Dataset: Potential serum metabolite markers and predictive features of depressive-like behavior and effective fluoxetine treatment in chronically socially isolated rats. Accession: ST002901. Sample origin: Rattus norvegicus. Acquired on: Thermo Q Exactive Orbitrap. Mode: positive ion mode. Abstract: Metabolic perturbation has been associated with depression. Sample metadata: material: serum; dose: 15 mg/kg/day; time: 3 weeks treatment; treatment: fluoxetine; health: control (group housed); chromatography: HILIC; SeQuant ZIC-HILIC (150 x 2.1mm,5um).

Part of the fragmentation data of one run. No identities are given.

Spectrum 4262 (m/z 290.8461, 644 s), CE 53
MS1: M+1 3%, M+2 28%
# m/z 相対強度
62.730 2.6
67.184 3.0
96.373 2.7
122.925 100.0
128.207 3.0
136.456 2.9
144.211 2.9
160.653 3.1
177.611 3.2
206.886 25.2
250.418 3.1

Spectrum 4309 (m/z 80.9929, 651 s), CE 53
# m/z 相対強度
53.998 13.7
54.034 100.0
64.073 3.6

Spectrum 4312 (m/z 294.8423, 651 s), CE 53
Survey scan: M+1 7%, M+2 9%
# m/z 相対強度
55.721 54.9
55.941 46.7
73.725 59.2
79.706 62.3
82.122 53.6
95.790 54.4
124.923 100.0
260.568 68.7

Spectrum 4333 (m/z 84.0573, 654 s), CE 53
# m/z 相対強度
55.055 33.8
56.050 100.0

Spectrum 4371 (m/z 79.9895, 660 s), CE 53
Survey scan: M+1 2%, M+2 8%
# m/z 相対強度
52.075 100.0

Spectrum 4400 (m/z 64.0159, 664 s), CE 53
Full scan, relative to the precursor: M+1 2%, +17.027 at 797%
# m/z 相対強度
51.995 85.7
52.013 78.5
53.003 100.0
56.092 96.1
61.430 87.7
64.019 85.8

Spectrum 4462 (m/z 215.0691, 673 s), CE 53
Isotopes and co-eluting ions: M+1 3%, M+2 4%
# m/z 相対強度
50.418 44.0
57.820 40.7
67.441 40.1
72.081 100.0
75.379 47.8
75.503 44.7
84.279 45.1
88.796 45.6
90.055 73.0
90.390 42.8
91.233 49.2
162.451 45.9

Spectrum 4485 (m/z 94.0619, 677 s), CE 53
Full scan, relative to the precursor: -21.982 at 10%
# m/z 相対強度
53.707 68.6
54.034 100.0
79.320 78.2
83.329 69.8
85.890 83.5
94.062 97.1

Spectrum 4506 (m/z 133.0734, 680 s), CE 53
# m/z 相対強度
70.048 1.0
87.055 2.8
87.064 1.1
87.100 1.6
88.054 1.1
88.059 6.5
88.082 1.5
90.055 54.9
91.059 100.0
115.063 1.2
115.070 3.9
116.054 2.2

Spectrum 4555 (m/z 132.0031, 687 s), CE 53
# m/z 相対強度
72.056 1.3
87.055 4.5
87.079 1.3
90.055 100.0
90.977 1.9
114.067 3.1

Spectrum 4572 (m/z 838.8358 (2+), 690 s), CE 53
# m/z 相対強度
158.965 82.0
226.952 56.3
362.926 6.0
430.914 14.1
498.903 6.6
566.890 36.4
634.878 19.2
702.866 100.0
770.853 30.6
838.841 29.3
906.830 4.3
974.817 3.9
1042.808 5.2
1110.788 4.7
1178.783 5.5
1246.768 3.0
1314.757 4.1
1382.737 1.2

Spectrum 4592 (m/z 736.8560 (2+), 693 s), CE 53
# m/z 相対強度
158.964 94.9
226.929 3.5
226.952 100.0
362.926 17.0
430.915 26.7
498.904 13.5
566.890 14.3
634.883 16.0
702.866 22.7
770.851 23.5
771.852 3.6
838.842 27.2
906.827 23.3
907.826 4.4
974.816 23.5
1042.807 11.6
1110.793 15.1
1178.767 4.4

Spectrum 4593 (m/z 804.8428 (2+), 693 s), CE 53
# m/z 相対強度
158.965 65.8
226.952 100.0
362.927 12.7
430.915 19.9
498.901 9.9
566.887 12.1
634.876 13.5
702.864 21.2
770.850 18.6
838.841 22.9
906.829 23.9
974.820 18.2
1042.801 19.3
1110.795 26.2
1111.801 2.7
1178.780 16.3
1246.771 16.8
1314.755 5.9

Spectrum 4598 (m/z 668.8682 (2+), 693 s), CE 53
# m/z 相対強度
113.871 4.4
158.965 100.0
160.169 4.4
174.000 4.3
226.952 79.2
265.479 4.7
362.926 21.1
430.914 27.9
498.901 15.3
566.886 18.6
634.875 17.5
646.642 5.0
702.871 31.0
712.763 4.5
770.851 25.5
838.841 26.5
906.825 12.4
974.800 12.9

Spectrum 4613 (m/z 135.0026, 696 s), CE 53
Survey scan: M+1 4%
# m/z 相対強度
56.370 62.8
67.302 84.4
67.501 73.2
103.036 96.2
103.654 90.9
108.566 78.6
122.192 100.0

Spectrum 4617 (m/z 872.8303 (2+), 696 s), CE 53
# m/z 相対強度
158.965 55.4
226.952 100.0
362.927 13.8
430.914 18.5
498.903 9.1
566.889 11.5
634.879 10.9
702.863 17.6
770.858 16.7
838.840 18.9
906.827 15.3
974.826 15.9
1042.798 16.0
1110.790 18.6
1178.786 23.4
1246.770 19.4
1314.750 14.0
1382.751 17.3

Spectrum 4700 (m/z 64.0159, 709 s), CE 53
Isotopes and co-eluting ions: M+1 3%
# m/z 相対強度
53.473 100.0
61.250 90.1

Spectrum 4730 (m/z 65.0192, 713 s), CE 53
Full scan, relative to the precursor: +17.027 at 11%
# m/z 相対強度
54.166 100.0

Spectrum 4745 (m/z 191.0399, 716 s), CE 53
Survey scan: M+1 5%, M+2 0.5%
# m/z 相対強度
62.982 5.7
70.065 32.4
128.071 6.8
173.030 12.6
191.041 100.0

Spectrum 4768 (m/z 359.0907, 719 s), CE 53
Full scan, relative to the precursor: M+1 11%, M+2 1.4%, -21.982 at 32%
# m/z 相対強度
62.982 6.1
173.030 12.9
191.041 100.0
359.092 43.1

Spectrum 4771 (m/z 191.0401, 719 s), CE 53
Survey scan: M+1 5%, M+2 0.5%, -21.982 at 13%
# m/z 相対強度
62.982 20.4
100.852 15.1
151.048 100.0
174.034 46.3

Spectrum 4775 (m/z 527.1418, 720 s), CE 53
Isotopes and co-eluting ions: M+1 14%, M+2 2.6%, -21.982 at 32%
# m/z 相対強度
62.982 4.8
173.030 8.6
191.041 100.0
359.092 4.2
527.144 53.9

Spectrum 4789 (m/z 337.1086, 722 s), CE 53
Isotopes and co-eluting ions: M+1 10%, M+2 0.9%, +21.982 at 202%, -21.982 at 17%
# m/z 相対強度
71.299 8.0
83.479 7.3
125.538 8.3
143.496 8.5
173.031 14.5
191.041 100.0
315.554 10.8

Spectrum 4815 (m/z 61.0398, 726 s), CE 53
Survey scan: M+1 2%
# m/z 相対強度
51.902 1.0
52.381 1.1
61.040 100.0

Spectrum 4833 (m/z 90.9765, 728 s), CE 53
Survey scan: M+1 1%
# m/z 相対強度
51.188 49.4
52.866 58.9
55.333 54.2
57.250 54.5
67.104 56.3
67.575 51.6
73.084 100.0

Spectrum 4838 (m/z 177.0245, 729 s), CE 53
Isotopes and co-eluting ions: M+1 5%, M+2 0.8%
# m/z 相対強度
62.982 19.4
115.055 22.1
159.015 25.3
159.999 40.1
167.988 22.7
177.025 100.0

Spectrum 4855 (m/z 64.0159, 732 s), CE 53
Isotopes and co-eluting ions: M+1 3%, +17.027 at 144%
# m/z 相対強度
58.759 81.0
64.019 100.0

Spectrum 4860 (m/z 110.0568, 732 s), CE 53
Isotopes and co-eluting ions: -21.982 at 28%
# m/z 相対強度
56.761 1.4
63.049 100.0
66.362 1.2
83.191 1.3
87.128 1.4
92.047 12.6
95.427 1.4
110.060 5.4

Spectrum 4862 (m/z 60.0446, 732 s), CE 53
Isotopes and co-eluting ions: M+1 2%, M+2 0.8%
# m/z 相対強度
60.045 100.0
60.056 74.5
60.081 10.4

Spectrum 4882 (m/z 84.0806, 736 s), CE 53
# m/z 相対強度
56.050 88.6
84.081 100.0

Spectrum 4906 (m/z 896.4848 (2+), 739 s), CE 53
# m/z 相対強度
130.065 57.0
132.081 31.9
137.571 11.0
142.065 10.6
144.151 12.2
147.494 11.0
159.092 29.3
171.113 14.3
173.462 12.7
181.097 23.8
187.788 11.7
225.172 14.0
263.213 17.0
287.150 20.0
350.278 18.1
667.343 18.1
855.906 19.8
896.486 100.0

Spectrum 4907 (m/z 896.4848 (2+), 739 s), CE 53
# m/z 相対強度
123.108 2.4
130.065 13.6
131.048 3.3
132.081 9.1
154.848 3.0
159.092 7.0
171.113 5.4
173.129 4.4
179.984 3.4
181.097 8.5
229.881 4.0
280.166 5.5
287.150 11.7
380.899 4.2
504.304 4.2
603.780 5.1
896.489 100.0
1217.011 5.6

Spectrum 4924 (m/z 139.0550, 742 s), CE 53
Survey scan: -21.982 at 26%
# m/z 相対強度
77.028 100.0
92.047 68.8
92.110 31.3
115.929 16.9

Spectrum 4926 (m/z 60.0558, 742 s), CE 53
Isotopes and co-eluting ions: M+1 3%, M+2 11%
# m/z 相対強度
60.045 13.3
60.056 100.0
60.081 13.9

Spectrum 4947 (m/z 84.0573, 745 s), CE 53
# m/z 相対強度
56.050 100.0
60.107 14.4

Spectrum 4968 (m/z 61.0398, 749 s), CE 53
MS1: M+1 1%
# m/z 相対強度
61.040 100.0
61.085 2.1

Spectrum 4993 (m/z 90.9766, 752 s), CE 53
# m/z 相対強度
50.227 44.5
57.590 45.1
73.084 100.0
77.586 47.3
79.815 55.2
86.712 52.7

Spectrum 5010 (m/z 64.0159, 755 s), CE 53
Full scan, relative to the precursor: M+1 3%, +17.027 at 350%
# m/z 相対強度
58.258 63.4
64.019 100.0

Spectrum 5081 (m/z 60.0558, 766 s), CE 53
# m/z 相対強度
60.056 100.0
60.081 16.2

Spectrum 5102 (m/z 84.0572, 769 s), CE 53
# m/z 相対強度
56.050 100.0
59.871 12.0
62.559 12.8
69.349 14.6

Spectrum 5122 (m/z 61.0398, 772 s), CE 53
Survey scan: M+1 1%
# m/z 相対強度
61.040 100.0
61.062 1.1

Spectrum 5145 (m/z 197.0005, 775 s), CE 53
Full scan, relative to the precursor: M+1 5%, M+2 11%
# m/z 相対強度
53.567 62.5
55.016 56.6
56.858 59.0
57.067 59.2
58.787 73.0
63.864 56.0
66.828 64.8
72.937 100.0
85.322 63.2
101.241 68.4
164.385 81.7

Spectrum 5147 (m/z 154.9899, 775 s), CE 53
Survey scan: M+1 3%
# m/z 相対強度
50.492 89.8
50.894 80.8
51.094 91.8
56.400 88.6
70.813 90.8
71.488 100.0
74.239 96.4
100.620 95.8

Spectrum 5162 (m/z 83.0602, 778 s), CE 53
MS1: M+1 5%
# m/z 相対強度
59.280 33.3
83.061 100.0

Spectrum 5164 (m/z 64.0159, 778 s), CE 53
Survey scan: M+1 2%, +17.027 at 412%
# m/z 相対強度
61.249 70.6
61.861 66.2
61.912 67.2
64.019 100.0

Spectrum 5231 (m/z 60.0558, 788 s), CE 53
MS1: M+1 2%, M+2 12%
# m/z 相対強度
60.056 100.0
60.081 14.3

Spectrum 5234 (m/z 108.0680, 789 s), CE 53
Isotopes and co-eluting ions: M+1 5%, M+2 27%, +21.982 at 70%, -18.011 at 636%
# m/z 相対強度
50.028 53.0
56.912 60.2
56.968 45.4
59.923 53.6
61.054 67.9
66.034 65.3
72.996 68.5
75.060 69.4
77.998 59.7
80.894 67.1
91.951 100.0
95.024 76.0
95.916 69.0
100.101 62.9

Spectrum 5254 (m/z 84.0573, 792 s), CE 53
# m/z 相対強度
56.050 100.0
66.039 18.5
72.098 16.1

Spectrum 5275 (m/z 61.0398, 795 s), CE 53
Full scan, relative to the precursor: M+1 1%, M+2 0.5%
# m/z 相対強度
61.040 100.0
61.085 2.8

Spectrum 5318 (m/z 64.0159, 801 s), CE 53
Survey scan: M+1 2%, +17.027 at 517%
# m/z 相対強度
52.454 63.7
64.019 100.0

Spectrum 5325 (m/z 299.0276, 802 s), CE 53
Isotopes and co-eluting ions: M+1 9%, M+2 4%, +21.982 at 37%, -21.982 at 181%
# m/z 相対強度
91.950 97.3
111.025 80.4
157.029 92.5
166.122 78.7
299.029 100.0

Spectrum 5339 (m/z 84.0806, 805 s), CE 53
# m/z 相対強度
56.050 59.6
84.081 100.0

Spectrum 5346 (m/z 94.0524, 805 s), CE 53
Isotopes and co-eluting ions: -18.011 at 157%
# m/z 相対強度
54.313 100.0
56.792 85.4
60.877 97.6
64.241 99.1
66.602 95.4
71.087 96.2
80.954 91.1

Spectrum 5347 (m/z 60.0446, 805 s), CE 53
# m/z 相対強度
60.056 100.0
60.081 14.8

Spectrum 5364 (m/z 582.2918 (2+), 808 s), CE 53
# m/z 相対強度
84.081 100.0
85.084 9.6
86.097 46.9
118.751 10.1
129.103 15.1
201.386 9.6
439.332 11.2
451.970 10.3
582.297 33.3
729.309 11.1
746.063 12.3
826.380 13.1

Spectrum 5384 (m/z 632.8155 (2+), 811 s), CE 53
# m/z 相対強度
88.039 14.4
91.950 22.3
112.040 9.2
112.076 16.9
115.051 9.8
115.860 8.1
129.103 30.9
130.087 36.4
140.090 8.4
175.107 8.3
217.083 9.3
317.057 7.6
473.032 8.1
579.287 14.4
632.819 100.0
659.276 8.9
683.207 9.5
1094.172 8.9

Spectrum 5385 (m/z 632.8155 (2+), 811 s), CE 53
# m/z 相対強度
88.040 36.3
91.949 17.7
112.076 47.1
129.103 58.9
130.087 73.2
152.144 14.4
171.112 11.7
226.120 13.5
243.045 13.7
380.530 13.1
589.298 16.5
632.821 100.0
780.252 12.5
944.077 14.1
1005.051 13.7
1059.418 13.6
1063.494 13.2

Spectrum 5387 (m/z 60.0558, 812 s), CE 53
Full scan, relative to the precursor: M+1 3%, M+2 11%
# m/z 相対強度
60.056 100.0
60.081 16.7

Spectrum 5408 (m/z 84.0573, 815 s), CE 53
# m/z 相対強度
53.081 16.3
56.050 100.0
67.041 17.5

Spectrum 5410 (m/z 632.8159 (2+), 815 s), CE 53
# m/z 相対強度
112.076 58.6
115.422 25.2
129.103 88.4
130.087 100.0
219.099 27.5
224.291 28.7
226.121 33.4
237.639 27.3
271.439 27.7
316.455 32.3
328.439 33.0
331.597 27.5
401.912 29.7
541.465 26.5
634.319 56.3
776.791 28.0
875.250 37.0
898.355 29.7

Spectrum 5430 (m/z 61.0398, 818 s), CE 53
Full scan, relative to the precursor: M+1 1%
# m/z 相対強度
56.630 1.1
57.679 1.1
61.040 100.0

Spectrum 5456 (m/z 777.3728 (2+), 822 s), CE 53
# m/z 相対強度
120.081 39.6
131.697 8.8
151.176 9.4
186.715 12.8
456.921 16.2
547.458 16.3
777.377 100.0

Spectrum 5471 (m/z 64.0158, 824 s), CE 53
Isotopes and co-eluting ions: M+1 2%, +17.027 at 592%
# m/z 相対強度
56.351 72.0
64.019 100.0

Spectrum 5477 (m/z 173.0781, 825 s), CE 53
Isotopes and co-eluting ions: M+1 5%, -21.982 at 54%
# m/z 相対強度
53.387 14.7
79.834 16.3
86.097 100.0
99.128 17.0
120.178 17.5
124.321 15.6
160.949 17.4

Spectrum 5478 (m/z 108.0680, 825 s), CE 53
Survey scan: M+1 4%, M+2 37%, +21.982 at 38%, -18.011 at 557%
# m/z 相対強度
63.481 73.3
69.826 90.1
90.506 96.6
91.949 91.7
100.795 100.0

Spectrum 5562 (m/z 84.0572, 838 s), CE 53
# m/z 相対強度
51.039 18.8
56.050 100.0

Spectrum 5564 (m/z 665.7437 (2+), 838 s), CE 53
# m/z 相対強度
94.857 12.2
104.022 11.9
104.107 76.9
108.172 11.7
116.418 13.6
130.431 13.3
169.373 13.2
220.393 13.1
221.019 100.0
221.971 12.9
280.091 17.2
296.184 15.6
537.193 55.8
679.749 13.6
794.292 46.9
795.296 29.9

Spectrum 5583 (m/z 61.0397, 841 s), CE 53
# m/z 相対強度
61.040 100.0
61.085 1.7

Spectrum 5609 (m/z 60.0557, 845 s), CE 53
# m/z 相対強度
60.045 14.2
60.056 100.0
60.081 21.2

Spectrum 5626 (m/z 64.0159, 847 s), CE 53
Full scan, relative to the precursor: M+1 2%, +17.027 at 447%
# m/z 相対強度
58.893 80.8
64.019 100.0

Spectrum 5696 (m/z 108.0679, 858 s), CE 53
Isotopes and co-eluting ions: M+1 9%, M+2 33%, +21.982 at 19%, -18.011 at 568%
# m/z 相対強度
52.447 81.7
52.896 76.8
53.727 71.5
96.308 81.8
100.371 100.0

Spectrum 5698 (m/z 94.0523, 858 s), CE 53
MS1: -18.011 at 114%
# m/z 相対強度
62.326 84.4
63.578 75.9
65.143 79.1
82.094 100.0
86.635 83.3

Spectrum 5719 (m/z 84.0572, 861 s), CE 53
# m/z 相対強度
53.875 20.4
55.645 17.8
56.050 100.0
58.495 17.0

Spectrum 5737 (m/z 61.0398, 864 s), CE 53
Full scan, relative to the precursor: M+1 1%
# m/z 相対強度
61.040 100.0
